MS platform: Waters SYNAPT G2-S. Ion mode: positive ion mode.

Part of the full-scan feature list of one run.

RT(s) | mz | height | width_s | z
201 | 221.1326 | 7.4e2 | 41 | -
201 | 180.0916 | 6.2e2 | 46 | -
206 | 553.2386 | 9.8e2 | 58 | -
206 | 461.2531 | 9.0e2 | 58 | -
206 | 459.2476 | 8.7e2 | 58 | -
206 | 536.2614 | 7.5e2 | 24 | -
206 | 281.1889 | 6.2e2 | 58 | -
206 | 347.1825 | 6.2e2 | 65 | -
206 | 105.0701 | 5.6e2 | 99 | -
206 | 239.1052 | 5.6e2 | 24 | -
206 | 401.2644 | 4.5e2 | 25 | -
210 | 239.1788 | 1.3e3 | 137 | -
210 | 235.1482 | 9.0e2 | 124 | -
210 | 558.2490 | 8.6e2 | 49 | -
210 | 551.6296 | 7.9e2 | 124 | -
210 | 195.1571 | 7.6e2 | 79 | -
210 | 207.1172 | 6.6e2 | 50 | -
210 | 125.0710 | 5.0e2 | 34 | -
210 | 138.0913 | 4.8e2 | 21 | -
213 | 540.2761 | 1.3e3 | 107 | -
213 | 309.2178 | 1.2e3 | 99 | -
213 | 508.3383 | 1.1e3 | 38 | -
213 | 468.3069 | 1.1e3 | 54 | -
213 | 532.2772 | 9.6e2 | 37 | -
213 | 529.3099 | 6.1e2 | 37 | -
213 | 840.6214 | 5.5e2 | 16 | -
218 | 811.5866 | 1.1e3 | 24 | -
218 | 462.2978 | 9.6e2 | 49 | -
218 | 131.0857 | 8.9e2 | 121 | -
218 | 649.5164 | 7.5e2 | 34 | -
218 | 824.5594 | 6.9e2 | 33 | -
218 | 822.7481 | 6.3e2 | 51 | -
218 | 400.2332 | 6.1e2 | 21 | -
218 | 689.1970 | 5.0e2 | 17 | -
218 | 371.2250 | 4.8e2 | 54 | -
222 | 613.5151 | 7.8e2 | 24 | -
222 | 579.2359 | 6.5e2 | 71 | -
222 | 459.4729 | 5.3e2 | 45 | -
226 | 464.3106 | 1.3e3 | 45 | -
226 | 847.7449 | 1.0e3 | 46 | -
